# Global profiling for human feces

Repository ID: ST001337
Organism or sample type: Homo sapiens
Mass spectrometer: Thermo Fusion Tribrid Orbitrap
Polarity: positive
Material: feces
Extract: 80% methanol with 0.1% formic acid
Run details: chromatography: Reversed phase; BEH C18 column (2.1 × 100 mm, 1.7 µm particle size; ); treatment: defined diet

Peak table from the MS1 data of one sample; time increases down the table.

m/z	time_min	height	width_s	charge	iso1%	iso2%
235.0601	5.68	9.3e4	9	-	-	-
167.1180	5.70	5.9e5	8	-	-	-
490.2860	5.70	3.8e5	5	-	-	-
264.1230	5.70	2.0e5	9	-	-	-
374.2286	5.70	2.0e5	7	-	-	-
346.2338	5.70	1.2e5	7	-	-	-
356.2180	5.70	1.1e5	8	-	-	-
281.1021	5.70	9.7e4	13	-	-	-
148.0394	5.70	9.2e4	7	-	-	-
310.2376	5.72	5.8e5	7	1	20	-
251.1642	5.72	4.4e5	6	-	-	-
116.1072	5.72	2.6e5	9	-	-	-
261.1233	5.72	1.3e5	6	-	-	-
345.0969	5.72	1.1e5	5	-	-	-
359.2288	5.72	1.1e5	5	-	-	-
516.3017	5.74	5.9e5	8	-	-	-
499.2752	5.74	3.4e5	8	1	24	-
320.1129	5.74	1.3e5	6	-	-	-
312.1553	5.74	1.1e5	8	-	-	-
178.2811	5.74	1.1e5	13	-	-	-
283.1652	5.74	9.9e4	13	-	-	-
521.2570	5.74	9.5e4	6	-	-	-
165.0547	5.76	2.5e5	12	-	-	-
216.1595	5.76	2.1e5	8	-	-	-
318.1813	5.76	1.4e5	7	-	-	-
303.1338	5.76	1.3e5	9	-	-	-
380.1704	5.76	1.2e5	8	-	-	-
244.1544	5.76	1.1e5	7	-	-	-
190.0499	5.76	1.1e5	6	-	-	-
215.0914	5.76	1.0e5	6	-	-	-
323.1601	5.78	1.1e6	10	1	14	-
291.1277	5.78	3.1e5	5	-	-	-
332.2180	5.78	1.8e5	7	-	-	-
299.1138	5.78	1.5e5	6	-	-	-
363.1552	5.78	1.3e5	8	-	-	-
297.1445	5.78	1.1e5	15	-	-	-
543.3015	5.80	1.5e6	6	1	27	-
565.2834	5.80	4.3e5	7	-	-	-
177.1639	5.80	3.8e5	7	-	-	-
354.1547	5.80	2.6e5	6	-	-	-
137.0792	5.80	1.4e5	11	-	-	-
268.0639	5.80	1.1e5	5	-	-	-
220.0969	5.80	1.0e5	24	-	-	-
594.3698	5.82	1.5e6	7	1	28	-
577.3433	5.82	6.6e5	6	1	23	-
238.1074	5.82	4.0e5	7	-	-	-
337.1394	5.82	3.2e5	6	-	-	-
308.1486	5.82	3.0e5	8	-	-	-
348.2079	5.82	1.9e5	6	-	-	-
322.2012	5.82	1.8e5	7	-	-	-
599.3252	5.82	1.7e5	7	-	-	-
316.1344	5.82	1.1e5	5	-	-	-
379.2228	5.84	2.3e5	7	-	-	-
476.3066	5.86	1.6e6	5	1	21	-
459.2800	5.86	6.4e5	5	-	-	-
120.0810	5.86	6.2e5	9	-	-	-
305.1495	5.86	4.2e5	7	-	-	-
162.0914	5.86	1.5e5	7	-	-	-
302.2074	5.86	1.4e5	6	-	-	-
481.2620	5.86	1.3e5	5	-	-	-
338.1962	5.86	1.2e5	8	-	-	-
254.1386	5.86	9.6e4	20	-	-	-
347.0761	5.88	3.9e5	5	-	-	-
267.1590	5.88	2.3e5	8	-	-	-
316.2230	5.88	2.2e5	7	-	-	-
136.0758	5.89	2.1e6	12	-	-	-
191.0815	5.89	2.0e6	5	1	11	-
227.1390	5.89	1.6e6	5	1	11	-
235.1077	5.89	9.8e5	6	-	-	-
401.2072	5.89	9.3e5	5	1	22	-
416.2491	5.89	3.1e5	5	-	-	-
347.1577	5.89	1.9e5	6	-	-	-
413.2435	5.89	1.4e5	9	-	-	-
403.2551	5.89	1.4e5	6	-	-	-
202.5782	5.89	9.3e4	7	-	-	-
450.1550	5.91	2.1e5	7	-	-	-
449.7717	5.91	1.3e5	5	-	-	-
323.1966	5.93	2.0e5	26	-	-	-
279.1164	5.93	1.8e5	5	-	-	-
313.1546	5.93	1.5e5	7	-	-	-
327.1549	5.93	1.3e5	8	-	-	-
297.1683	5.93	1.1e5	6	-	-	-
250.1802	5.95	1.5e6	8	1	16	-
525.2884	5.95	1.2e6	5	1	29	-
310.2376	5.95	6.1e5	11	1	20	-
209.1173	5.95	4.9e5	15	1	14	-
271.1302	5.95	4.3e5	5	-	-	-
541.2625	5.95	4.2e5	5	-	-	-
461.2284	5.95	4.2e5	6	-	-	-
202.1438	5.95	3.0e5	6	-	-	-
355.1864	5.95	2.9e5	7	-	-	-
209.1285	5.95	1.2e5	17	-	-	-
312.1444	5.95	1.0e5	20	-	-	-
186.1125	5.97	1.0e6	8	1	10	-
337.1758	5.97	1.9e5	8	-	-	-
98.5123	5.99	4.1e5	112	-	-	-
560.3280	6.01	6.5e5	9	-	-	-
278.1023	6.01	1.0e5	11	-	-	-
291.1955	6.01	9.6e4	8	-	-	-
308.1856	6.03	1.5e5	6	-	-	-
245.0445	6.06	2.1e6	6	1	13	-
638.3962	6.06	1.6e6	8	1	30	8
294.1703	6.06	1.3e6	5	1	19	-
621.3696	6.06	8.5e5	5	1	30	-
150.0915	6.06	7.4e5	9	-	-	-
226.1074	6.06	6.0e5	6	-	-	-
330.1616	6.06	5.1e5	5	2	34	-
543.3015	6.06	2.8e5	10	-	-	-
338.1478	6.06	2.6e5	5	-	-	-
316.1804	6.06	2.2e5	5	-	-	-
270.1813	6.06	1.6e5	6	-	-	-
361.1871	6.06	1.4e5	6	-	-	-
316.2119	6.06	1.2e5	8	-	-	-
233.0809	6.06	9.3e4	35	-	-	-
311.1882	6.08	1.6e6	6	2	28	-
587.3276	6.08	1.4e6	6	1	31	-
313.1407	6.08	4.2e5	6	-	-	-
322.1793	6.08	1.6e5	6	-	-	-
247.1077	6.08	1.2e5	6	-	-	-
609.3097	6.10	3.0e5	6	-	-	-
319.7015	6.10	2.8e5	6	2	31	-
357.1809	6.10	1.7e5	10	-	-	-
260.1498	6.10	1.1e5	13	-	-	-
305.1495	6.12	4.4e5	5	-	-	-
209.1536	6.12	3.0e5	9	-	-	-
200.0918	6.12	2.4e5	11	-	-	-
211.1078	6.12	2.4e5	11	-	-	-
308.1492	6.12	2.4e5	15	-	-	-
225.1234	6.12	2.3e5	6	-	-	-
344.2544	6.12	2.0e5	12	-	-	-
355.1653	6.12	1.7e5	5	-	-	-
227.1642	6.12	1.6e5	7	-	-	-
163.1482	6.12	1.5e5	5	-	-	-
329.1704	6.12	1.5e5	5	-	-	-
249.1485	6.12	1.4e5	12	-	-	-
267.1590	6.12	1.4e5	11	-	-	-
265.1182	6.12	9.5e4	11	-	-	-
256.1543	6.14	4.2e5	6	1	19	-
203.1067	6.14	2.0e5	8	-	-	-
520.3331	6.16	1.5e6	6	-	-	-
503.3065	6.16	6.2e5	6	-	-	-
240.1595	6.16	2.2e5	7	-	-	-
311.0914	6.18	1.1e6	5	1	18	-
227.1391	6.18	4.4e5	6	-	-	-
269.1748	6.18	3.9e5	6	-	-	-
161.1326	6.18	2.2e5	8	-	-	-
251.1642	6.18	1.9e5	6	-	-	-
239.1642	6.18	1.6e5	6	-	-	-
233.1537	6.18	1.4e5	7	-	-	-
289.1548	6.18	1.2e5	6	-	-	-
401.2073	6.18	9.7e4	7	-	-	-
310.1649	6.20	9.1e5	5	1	21	-
191.0816	6.20	2.9e5	8	-	-	-
377.0867	6.20	2.8e5	5	-	-	-
322.1649	6.20	2.0e5	7	-	-	-
293.0808	6.20	1.3e5	5	-	-	-
184.1333	6.20	1.2e5	58	-	-	-
246.1336	6.20	1.2e5	6	-	-	-
137.0599	6.22	9.1e5	6	-	-	-
512.2395	6.22	2.7e5	6	-	-	-
172.0394	6.22	2.7e5	7	-	-	-
317.1019	6.22	1.8e5	7	-	-	-
190.0499	6.22	1.4e5	7	-	-	-
313.1070	6.24	1.5e6	6	1	16	-
348.1441	6.24	1.4e6	6	1	20	-
229.1547	6.24	1.2e5	11	-	-	-
289.0707	6.26	1.8e5	5	-	-	-
460.2754	6.26	1.6e5	5	-	-	-
251.0914	6.26	1.5e5	8	-	-	-
235.0965	6.26	1.2e5	38	-	-	-
353.0993	6.26	9.3e4	5	-	-	-
682.4223	6.28	1.4e6	5	1	30	7
360.1608	6.28	4.0e5	5	2	39	-
355.2014	6.28	1.3e5	5	-	-	-
146.0602	6.30	1.9e6	8	1	10	-
352.1744	6.30	8.3e5	5	2	34	-
344.1921	6.30	7.8e5	5	2	34	-
338.1933	6.30	6.7e5	4	-	-	-
665.3958	6.30	6.7e5	5	1	30	-
346.7066	6.30	5.6e5	4	2	37	-
235.1692	6.30	5.3e5	6	-	-	-
350.2277	6.30	5.2e5	7	2	34	-
223.1692	6.30	3.8e5	6	-	-	-
319.1652	6.30	2.4e5	6	-	-	-
587.3276	6.30	2.2e5	8	-	-	-
533.3170	6.30	1.9e5	5	-	-	-
253.1798	6.30	1.8e5	6	-	-	-
352.7055	6.30	1.7e5	6	-	-	-
331.1176	6.30	1.7e5	12	-	-	-
289.1751	6.30	1.5e5	5	-	-	-
265.1223	6.30	1.4e5	5	-	-	-
489.2907	6.30	1.3e5	5	-	-	-
186.0914	6.30	1.3e5	12	-	-	-
327.2012	6.30	1.2e5	5	-	-	-
324.6936	6.32	2.2e6	5	2	29	-
648.3806	6.32	2.0e6	6	1	30	-
631.3540	6.32	8.8e5	6	1	34	-
327.1712	6.32	7.3e5	5	-	-	-
335.1538	6.32	5.6e5	5	-	-	-
89.0600	6.32	3.3e5	7	-	-	-
